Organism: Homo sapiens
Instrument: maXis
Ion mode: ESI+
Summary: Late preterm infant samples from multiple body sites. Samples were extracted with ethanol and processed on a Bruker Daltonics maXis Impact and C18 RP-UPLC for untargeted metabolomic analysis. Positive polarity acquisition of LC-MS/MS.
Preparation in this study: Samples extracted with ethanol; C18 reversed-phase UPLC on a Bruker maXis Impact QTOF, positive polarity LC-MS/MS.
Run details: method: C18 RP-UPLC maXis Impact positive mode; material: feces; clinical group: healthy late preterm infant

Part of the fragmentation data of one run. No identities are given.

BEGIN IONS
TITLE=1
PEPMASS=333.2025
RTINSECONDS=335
149.0589 100
105.0315 28
150.0618 11
333.2021 5
217.1199 5
215.0199 3
237.0619 2
133.1016 2
285.0678 2
197.0104 2
331.2191 2
106.0362 2
107.0833 2
109.0989 2
95.0837 1
259.1311 1
179.0015 1
121.0282 1
247.0865 1
245.0689 1
161.0971 1
97.0996 1
END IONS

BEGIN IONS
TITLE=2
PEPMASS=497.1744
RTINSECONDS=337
497.1758 100
261.1087 46
233.0791 9
381.0950 7
277.0665 7
262.1094 3
129.0519 3
105.0299 3
382.0916 3
149.1302 3
149.0588 3
133.0862 3
259.0963 2
253.1975 2
89.0584 2
168.1368 2
495.3109 2
163.0741 2
153.0905 2
127.1107 2
267.0545 2
135.0789 2
END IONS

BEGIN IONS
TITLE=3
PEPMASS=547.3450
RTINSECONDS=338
337.1030 100
125.0943 45
387.2346 45
189.1109 36
171.1009 23
359.2418 22
545.3417 22
227.1279 22
233.0779 18
217.1411 18
245.1373 16
338.1059 15
97.0998 14
369.2253 14
307.0940 14
388.2385 13
529.3348 12
143.1057 11
261.1092 10
153.0909 8
107.0853 7
511.3238 7
END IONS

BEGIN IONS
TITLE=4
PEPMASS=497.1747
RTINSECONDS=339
497.1748 100
261.1086 18
233.0768 11
381.0922 10
262.1106 3
305.1005 3
382.0963 3
157.0829 2
149.0927 2
149.0580 1
133.0989 1
375.1383 1
234.0767 1
105.0324 1
285.0665 1
133.0850 1
495.2867 1
215.0234 1
159.1161 1
109.0985 1
277.0697 1
89.0584 1
END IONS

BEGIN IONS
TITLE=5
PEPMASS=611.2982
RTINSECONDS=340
611.2997 100
423.1943 14
437.2108 9
211.0936 8
365.1325 6
227.1273 6
609.3241 6
424.1966 5
189.1103 3
438.2152 3
337.1053 3
197.0791 3
149.0584 3
609.2699 2
125.0953 2
261.1098 2
366.1336 2
267.1535 2
608.3426 2
133.0844 1
105.0348 1
493.2388 1
END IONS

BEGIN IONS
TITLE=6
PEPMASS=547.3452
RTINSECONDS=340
337.1031 100
545.3399 22
125.0946 21
338.1098 20
387.2366 19
233.0778 18
189.1121 14
217.1412 11
171.1014 10
261.1105 10
227.1248 9
529.3323 8
369.2247 8
245.1373 8
97.0997 8
335.2167 8
303.1224 7
143.1047 7
359.2375 6
339.1129 5
153.0906 5
193.1191 5
END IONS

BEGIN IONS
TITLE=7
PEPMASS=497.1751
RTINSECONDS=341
497.1747 100
233.0776 28
381.0925 26
261.1089 7
382.0948 5
234.0805 4
305.0977 2
157.0829 1
383.0994 1
149.0572 1
262.1141 1
375.1418 1
235.0832 1
END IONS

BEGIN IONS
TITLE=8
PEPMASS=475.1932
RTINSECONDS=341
149.0584 100
105.0322 17
150.0609 8
193.0839 4
257.0985 4
163.0756 4
193.0470 3
149.0247 3
106.0354 2
261.1057 2
262.1132 2
233.0754 2
473.2903 2
197.0111 2
361.1258 1
109.1019 1
355.1712 1
473.2373 1
117.0904 1
121.1017 1
131.0829 1
125.0937 1
END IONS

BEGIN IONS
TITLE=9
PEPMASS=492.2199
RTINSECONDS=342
149.0587 100
233.0770 33
381.0930 30
105.0315 16
150.0598 10
193.0849 9
149.0242 6
163.0733 4
117.0886 2
277.0702 2
334.0970 2
489.3101 2
193.0462 2
489.2829 2
151.0665 2
147.1161 2
135.0805 2
490.3225 1
194.0862 1
305.0980 1
259.0964 1
106.0346 1
END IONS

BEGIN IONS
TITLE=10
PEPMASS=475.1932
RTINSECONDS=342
149.0586 100
163.0741 23
105.0317 22
150.0619 14
415.1821 6
149.0247 6
355.1673 6
257.1003 5
361.1257 5
193.0846 4
262.1104 4
164.0768 3
473.2927 3
429.3324 3
106.0360 3
161.0347 2
261.1071 2
223.0939 2
234.0816 2
149.0969 2
193.0503 2
121.0998 2
END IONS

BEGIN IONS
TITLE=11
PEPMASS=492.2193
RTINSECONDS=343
149.0587 100
233.0774 37
381.0923 35
163.0744 25
105.0321 21
277.0670 13
150.0634 11
149.0235 11
193.0878 5
164.0771 4
129.0507 4
489.2770 4
261.1072 3
489.3105 3
193.0482 3
490.3191 3
490.2699 2
165.0902 2
163.1139 2
117.0911 2
263.0812 2
375.1417 2
END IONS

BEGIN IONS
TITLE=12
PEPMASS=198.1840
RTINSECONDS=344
198.1846 100
86.0583 61
105.0390 6
87.0628 5
END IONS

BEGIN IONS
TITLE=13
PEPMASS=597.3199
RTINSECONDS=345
597.3192 100
409.2167 18
595.3381 13
437.2111 9
227.1259 7
410.2194 5
211.0927 5
189.1117 3
387.2373 3
183.0997 3
125.0949 2
438.2161 2
171.1004 2
97.0993 2
123.0793 1
388.2387 1
228.1296 1
293.1695 1
407.0533 1
249.1078 1
337.1024 1
369.1888 1
END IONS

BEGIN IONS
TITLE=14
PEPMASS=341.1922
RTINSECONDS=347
105.0318 100
163.0740 99
341.1905 13
164.0754 11
95.0859 5
149.0582 4
109.0635 4
153.0891 4
121.1018 3
263.0775 3
107.0828 3
155.1067 3
215.0192 3
143.0852 3
119.0844 3
END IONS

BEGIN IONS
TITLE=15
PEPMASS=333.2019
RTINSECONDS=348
149.0584 100
105.0316 29
150.0625 11
333.2001 7
215.0225 4
331.1870 4
106.0350 3
119.0824 3
197.0122 3
285.0695 2
151.0649 2
147.1164 2
223.0985 2
259.1161 2
133.0856 1
148.9971 1
93.0649 1
179.0014 1
120.0889 1
155.1029 1
END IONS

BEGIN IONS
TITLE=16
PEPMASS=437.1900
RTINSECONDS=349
437.1900 100
435.2671 11
371.2104 3
225.0554 3
119.0826 3
107.0853 3
369.1918 2
105.0320 2
303.1149 2
434.2614 2
149.0583 2
105.0674 2
123.1167 2
125.0976 1
219.0540 1
251.0287 1
263.0811 1
233.0736 1
149.0929 1
259.0865 1
243.0514 1
END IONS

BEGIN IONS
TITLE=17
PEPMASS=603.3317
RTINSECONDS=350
227.1263 100
415.2297 64
397.2187 59
189.1108 47
125.0944 38
171.1003 26
153.0894 16
585.3224 15
398.2215 13
416.2336 13
228.1297 13
567.3132 11
97.0992 11
365.1333 11
379.2087 9
245.1370 9
549.3002 6
107.0841 5
568.3152 5
586.3250 5
261.1081 5
190.1147 5
END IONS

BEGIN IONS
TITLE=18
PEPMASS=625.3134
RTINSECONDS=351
622.0229 100
623.0252 25
625.3132 24
540.0007 11
437.2112 7
477.9843 4
558.0115 4
475.9889 2
393.9661 2
541.0037 2
455.9817 2
211.0927 2
438.2143 2
415.9680 2
413.9714 1
227.1275 1
621.8979 1
331.9513 1
END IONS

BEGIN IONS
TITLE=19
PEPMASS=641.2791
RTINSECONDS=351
641.2778 100
453.1756 72
227.1265 65
471.1880 40
263.0797 22
335.2167 17
415.1601 14
454.1818 14
301.0958 13
337.1036 13
228.1296 10
472.1875 10
331.1846 10
149.0579 8
639.3309 8
209.1148 6
295.2275 5
189.1089 5
125.0935 5
245.0689 5
319.1065 5
416.1656 5
END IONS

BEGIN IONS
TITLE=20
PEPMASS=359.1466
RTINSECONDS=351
121.0265 100
179.0688 71
163.0743 65
105.0316 56
180.0710 7
164.0768 6
106.0345 5
122.0296 5
149.0598 2
135.0764 2
215.0237 2
147.1150 2
121.1008 1
145.1013 1
95.0476 1
123.0325 1
123.0791 1
111.0790 1
137.0920 1
END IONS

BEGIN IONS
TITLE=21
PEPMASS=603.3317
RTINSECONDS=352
227.1260 100
415.2296 63
397.2195 52
189.1109 50
125.0942 41
171.0997 30
365.1327 30
153.0894 18
585.3224 18
416.2339 17
97.0994 14
567.3129 14
379.2095 13
228.1310 13
245.1367 13
398.2226 12
261.1067 11
190.1149 7
549.2980 6
366.1361 6
586.3237 6
143.1046 5
END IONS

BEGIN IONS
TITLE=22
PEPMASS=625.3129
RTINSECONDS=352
622.0227 100
623.0251 26
540.0007 11
625.3124 9
477.9849 4
558.0114 4
475.9893 2
393.9665 2
541.0039 2
455.9836 2
437.2114 2
413.9725 2
415.9707 2
331.9510 1
351.9566 1
END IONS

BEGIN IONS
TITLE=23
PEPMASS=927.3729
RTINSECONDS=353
927.3719 100
867.3511 22
868.3544 9
807.3302 8
365.2078 4
869.3583 3
747.3151 3
808.3371 3
425.2283 2
305.1884 2
366.2100 2
426.2343 2
809.3342 1
687.2922 1
247.1449 1
627.2721 1
748.3215 1
306.1903 1
507.2255 1
485.2508 1
870.3600 1
688.2941 1
END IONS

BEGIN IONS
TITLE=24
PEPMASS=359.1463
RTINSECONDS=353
121.0267 100
179.0692 79
163.0735 69
105.0317 57
164.0778 8
122.0304 8
180.0735 8
106.0355 3
121.1001 3
357.2084 3
215.0188 2
149.0578 2
95.0825 2
181.0756 2
135.0780 1
123.0354 1
147.1160 1
163.0307 1
197.0110 1
END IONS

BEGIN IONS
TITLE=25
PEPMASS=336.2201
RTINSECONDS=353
336.2194 100
105.0338 64
89.0200 44
149.0578 42
294.2444 41
215.0208 41
197.0139 35
334.2717 34
145.0828 32
133.0980 24
147.1151 24
105.0662 22
119.0839 21
150.0608 20
144.0920 20
277.0919 18
160.9902 17
248.0916 17
END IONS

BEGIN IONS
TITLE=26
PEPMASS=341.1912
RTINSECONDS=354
105.0317 100
163.0740 93
341.1906 70
285.1312 9
269.1350 9
164.0783 8
106.0340 6
139.1115 4
149.0578 4
121.0993 3
215.0220 3
107.0821 3
95.0787 3
185.1165 3
197.0139 3
151.1101 3
119.0827 3
117.0683 2
339.1014 2
END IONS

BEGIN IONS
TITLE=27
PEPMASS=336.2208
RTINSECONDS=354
89.0209 100
149.0577 85
105.0308 80
336.2223 75
215.0199 50
145.0851 46
294.2393 35
229.0719 30
197.0090 28
113.0585 26
150.0604 25
109.0996 24
195.0961 24
267.0511 23
334.2730 22
220.2020 22
245.0720 22
221.0721 21
259.0849 21
71.0103 21
217.0757 21
133.0994 20
END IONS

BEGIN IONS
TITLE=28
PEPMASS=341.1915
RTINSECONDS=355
341.1912 100
105.0314 99
163.0742 77
285.1305 13
164.0750 5
149.0580 4
269.1352 4
106.0356 3
151.1102 2
95.0483 2
286.1350 2
270.1377 2
105.0670 2
245.0639 2
161.0571 2
END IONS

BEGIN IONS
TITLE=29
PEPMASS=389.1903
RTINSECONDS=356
389.1916 100
190.9511 46
154.9315 45
172.9421 42
341.1315 20
136.9198 19
208.9633 16
387.2594 9
359.1357 8
135.1179 5
173.0794 5
137.0571 5
342.1360 5
161.1293 4
111.0789 4
195.9575 4
155.0699 4
163.0752 4
192.9485 4
77.0375 4
156.9288 4
END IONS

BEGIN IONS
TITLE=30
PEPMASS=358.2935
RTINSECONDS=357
121.0266 100
163.0744 77
105.0322 72
179.0686 62
85.0266 38
358.2953 25
122.0299 10
299.2224 7
106.0347 6
164.0760 6
149.0590 6
133.0634 5
180.0710 5
201.1470 4
197.1898 3
144.0974 3
161.0594 3
107.0860 2
147.1138 2
END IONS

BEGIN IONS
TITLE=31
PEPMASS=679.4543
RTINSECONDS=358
679.4560 100
365.1339 39
337.1035 14
366.1388 7
363.1173 4
335.2184 4
677.4352 3
367.2081 2
199.1469 2
338.1056 2
367.1474 2
184.0705 2
149.0602 1
365.2240 1
227.1269 1
259.1660 1
365.1936 1
339.1120 1
163.0740 1
677.3572 1
364.1200 1
491.2239 1
END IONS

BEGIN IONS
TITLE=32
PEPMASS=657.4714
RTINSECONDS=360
339.1086 100
338.1057 95
337.1022 55
340.1117 54
227.1260 41
469.2408 22
397.2193 14
189.1108 12
415.2271 10
125.0944 9
341.1925 8
341.1143 8
639.3273 8
619.2179 7
469.0436 7
171.1003 7
228.1295 6
451.2304 5
149.0590 5
470.2430 5
334.0961 5
225.1113 5
END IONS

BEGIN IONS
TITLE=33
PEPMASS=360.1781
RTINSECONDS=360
121.0264 100
105.0318 93
163.0737 79
149.0581 75
179.0683 64
150.0611 18
106.0352 10
201.1493 9
122.0308 9
135.1161 8
95.0827 8
127.1097 7
180.0746 7
109.1001 7
97.0984 6
133.0622 5
85.0295 5
END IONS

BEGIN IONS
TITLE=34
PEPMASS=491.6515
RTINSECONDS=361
334.0943 100
149.0583 60
105.0316 38
475.1029 28
335.0972 12
371.0780 11
215.0212 10
389.0876 9
285.0624 8
476.1065 8
197.0110 7
150.0614 6
267.0524 6
178.9998 3
106.0345 3
345.0623 3
336.0919 2
273.0760 2
372.0813 2
390.0917 2
160.9893 2
477.1069 2
END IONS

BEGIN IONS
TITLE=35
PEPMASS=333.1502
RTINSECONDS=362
149.0582 100
105.0316 28
150.0616 11
215.0207 4
197.0112 3
106.0351 2
179.0002 1
END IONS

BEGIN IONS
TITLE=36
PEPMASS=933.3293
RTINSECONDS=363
619.2184 100
620.2219 37
637.2290 11
621.2202 11
469.0430 8
638.2321 4
622.2217 2
470.0460 2
451.0331 2
623.2122 1
639.2282 1
660.2460 1
END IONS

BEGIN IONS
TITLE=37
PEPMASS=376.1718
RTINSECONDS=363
149.0580 100
105.0314 19
150.0613 11
106.0350 2
END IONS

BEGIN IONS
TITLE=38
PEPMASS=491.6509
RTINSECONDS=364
334.0938 100
149.0580 58
105.0314 38
475.1016 27
371.0764 12
335.0964 12
215.0209 10
389.0872 9
285.0620 8
476.1051 8
197.0104 7
150.0612 6
267.0517 6
178.9996 4
345.0610 3
106.0349 3
273.0750 3
372.0807 3
336.0907 2
390.0904 2
160.9895 2
477.1072 2
END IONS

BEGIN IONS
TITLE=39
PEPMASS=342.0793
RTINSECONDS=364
105.0312 100
149.0579 55
238.9989 19
163.0736 18
283.0244 18
150.9825 17
212.9829 15
195.0092 8
106.0345 7
168.9918 6
230.9919 5
220.9873 5
150.0603 5
265.0065 4
194.9713 4
95.0465 3
284.0263 3
164.0771 3
240.0018 2
257.0099 2
77.0374 2
107.0827 2
END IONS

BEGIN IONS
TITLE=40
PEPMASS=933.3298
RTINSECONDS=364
619.2175 100
620.2205 33
621.2200 11
637.2269 10
469.0416 8
638.2296 4
622.2184 3
470.0449 2
451.0323 2
639.2289 1
660.2432 1
623.2145 1
669.3235 1
END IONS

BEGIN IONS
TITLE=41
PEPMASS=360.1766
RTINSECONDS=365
149.0579 100
105.0314 31
150.0613 11
106.0347 2
END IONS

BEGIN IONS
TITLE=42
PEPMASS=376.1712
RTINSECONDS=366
149.0578 100
105.0313 19
150.0611 10
106.0353 2
151.0638 1
END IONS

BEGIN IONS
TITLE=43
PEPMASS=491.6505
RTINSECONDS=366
334.0932 100
149.0578 59
105.0313 38
475.1010 27
371.0762 12
335.0962 11
215.0207 10
285.0617 9
389.0863 9
476.1034 7
150.0609 7
197.0103 7
267.0513 7
178.9999 3
345.0613 3
184.0714 3
106.0347 3
372.0794 2
273.0752 2
390.0907 2
336.0917 2
477.1054 1
END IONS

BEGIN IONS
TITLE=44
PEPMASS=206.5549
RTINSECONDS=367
105.0323 100
197.0108 75
178.9992 39
77.0368 21
160.9876 19
95.0479 18
150.9826 17
106.0347 11
180.0049 6
168.9939 5
116.9969 5
END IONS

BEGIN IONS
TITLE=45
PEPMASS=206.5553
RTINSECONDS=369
105.0317 100
197.0098 64
178.9989 48
95.0464 23
160.9893 17
150.9821 14
77.0364 13
106.0341 9
116.9993 8
168.9958 7
198.0142 5
202.0114 5
END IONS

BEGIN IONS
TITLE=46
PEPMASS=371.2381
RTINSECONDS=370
149.0573 100
105.0310 27
125.0940 21
97.0999 18
371.2408 12
245.0607 11
127.1115 10
107.0825 9
189.1102 9
319.1047 7
263.0801 6
109.0979 6
285.0627 5
369.2548 5
83.0840 5
171.1001 5
81.0661 4
227.1217 4
355.2451 4
101.0911 3
79.0515 3
91.0555 3
END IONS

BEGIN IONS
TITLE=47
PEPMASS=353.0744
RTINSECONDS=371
233.0749 100
149.0572 23
105.0298 15
95.0836 15
351.2119 13
234.0796 11
81.0668 11
109.0993 10
164.9922 8
107.0817 8
93.0668 7
215.0227 7
285.0629 7
133.0993 6
319.2241 6
89.0198 6
95.0459 5
119.0837 5
150.0597 5
END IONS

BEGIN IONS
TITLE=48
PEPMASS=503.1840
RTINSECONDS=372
149.0574 100
105.0310 13
150.0607 12
193.0832 5
99.0422 3
337.1234 3
282.0798 3
151.0631 1
END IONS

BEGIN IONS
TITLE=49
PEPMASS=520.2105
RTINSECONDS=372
149.0575 100
150.0607 12
105.0311 11
193.0834 9
337.1232 3
184.0709 3
271.0699 2
99.0409 2
334.0923 2
333.0889 1
163.0736 1
338.1274 1
517.3091 1
END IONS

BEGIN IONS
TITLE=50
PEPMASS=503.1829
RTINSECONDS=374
149.0573 100
105.0311 15
150.0608 12
282.0796 6
193.0837 4
99.0416 3
337.1239 2
163.0724 2
501.3228 2
285.0637 1
283.0820 1
106.0347 1
342.0854 1
475.1017 1
END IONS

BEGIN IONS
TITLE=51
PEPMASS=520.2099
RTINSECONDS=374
149.0575 100
184.0706 38
105.0304 11
150.0614 10
193.0832 7
337.1235 5
185.0749 4
99.0411 3
517.3118 3
124.9986 2
261.1068 2
403.1255 2
389.2079 2
517.3752 2
163.0734 2
282.0785 1
86.0928 1
333.0920 1
151.0672 1
334.0957 1
518.2997 1
285.0628 1
END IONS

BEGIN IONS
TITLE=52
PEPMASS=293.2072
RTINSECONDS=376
293.2075 100
151.1096 19
215.0194 7
121.0627 6
163.1099 6
197.0085 6
95.0464 5
165.1253 4
93.0662 3
149.0931 3
107.0836 3
105.0313 3
109.0617 3
81.0677 3
107.0462 3
95.0830 3
179.1404 3
164.1183 2
131.0834 2
135.0761 2
79.0512 2
119.0830 2
END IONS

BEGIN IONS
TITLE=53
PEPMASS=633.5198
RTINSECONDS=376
149.0573 100
299.2551 43
281.2430 30
337.1015 24
263.2341 15
245.2227 12
300.2585 11
155.1417 9
282.2457 8
150.0605 8
253.2518 8
319.1891 6
165.1265 6
279.2268 6
227.1257 6
334.0914 6
105.0307 5
264.2396 5
137.1291 5
141.1226 5
317.1997 4
315.1162 4
END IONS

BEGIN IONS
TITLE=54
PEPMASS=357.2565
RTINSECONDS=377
357.2562 100
105.0315 11
149.0573 8
163.0709 5
249.0610 4
95.0821 2
355.2786 2
141.0888 2
215.0172 2
296.2514 2
151.1114 1
169.0490 1
95.0488 1
163.1100 1
231.0495 1
128.1461 1
142.1540 1
250.0660 1
135.1092 1
END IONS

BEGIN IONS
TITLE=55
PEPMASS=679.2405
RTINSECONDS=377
365.1311 100
337.0991 48
366.1348 26
338.1030 9
677.4294 3
367.1341 3
365.2260 2
227.1257 2
365.0638 2
149.0575 2
391.0857 2
363.1768 1
366.0845 1
357.2534 1
441.2007 1
677.3442 1
363.2188 1
243.0959 1
275.1958 1
369.1884 1
335.2212 1
371.1980 1
END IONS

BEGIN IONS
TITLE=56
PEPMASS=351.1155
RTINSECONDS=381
351.1162 100
149.0565 17
89.0573 9
105.0330 6
151.1102 6
133.0866 5
136.9971 5
164.9932 5
195.1194 5
283.0188 4
101.0184 4
349.2284 4
119.0584 4
151.0941 4
349.1736 4
85.0995 3
107.0850 3
165.0856 3
215.0233 3
177.1179 3
END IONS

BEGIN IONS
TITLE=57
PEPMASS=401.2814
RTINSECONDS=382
401.2819 100
345.1392 4
149.0572 1
289.0753 1
346.1428 1
105.0308 1
271.0669 1
215.0179 1
399.2980 1
163.0723 1
END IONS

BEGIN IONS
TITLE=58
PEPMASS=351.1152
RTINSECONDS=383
351.1154 100
133.0856 12
89.0564 8
105.0308 8
149.0566 7
119.0467 5
101.0218 4
197.0103 4
93.0631 4
107.0833 4
195.1187 4
151.1074 4
91.0524 4
119.0832 4
81.0690 3
331.2631 3
212.9715 3
349.2277 3
178.9966 3
123.0799 3
END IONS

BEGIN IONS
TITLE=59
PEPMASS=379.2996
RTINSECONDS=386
175.0120 100
193.0221 21
89.0573 11
377.2234 8
149.0572 7
249.0834 7
176.0140 6
267.1568 6
163.0743 5
133.0986 5
109.1006 5
147.1165 5
177.1080 5
95.0819 5
107.0829 4
85.0975 4
97.0633 4
END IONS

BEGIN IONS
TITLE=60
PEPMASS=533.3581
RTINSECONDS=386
149.0570 100
533.3584 68
193.0832 11
105.0305 8
150.0603 8
531.3549 5
351.1384 4
113.0566 3
307.1151 2
194.0872 1
278.0774 1
END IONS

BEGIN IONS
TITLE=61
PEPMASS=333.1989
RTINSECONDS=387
149.0570 100
105.0308 29
150.0607 12
215.0201 5
197.0106 3
333.1988 3
106.0339 2
95.0458 2
331.1836 1
END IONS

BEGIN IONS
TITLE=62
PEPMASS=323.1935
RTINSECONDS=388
136.9970 100
155.0076 14
109.0018 11
211.0697 4
138.0012 2
98.9806 1
105.0308 1
END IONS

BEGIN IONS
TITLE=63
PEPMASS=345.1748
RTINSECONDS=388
345.1751 100
163.0727 74
105.0307 71
289.1135 50
233.0520 17
164.0757 11
215.0410 8
106.0342 7
290.1148 7
149.0575 3
158.9798 3
285.0394 2
77.0352 2
178.9976 2
228.9785 2
149.1328 2
181.0393 2
341.1001 2
175.1430 2
245.0670 2
107.0883 2
END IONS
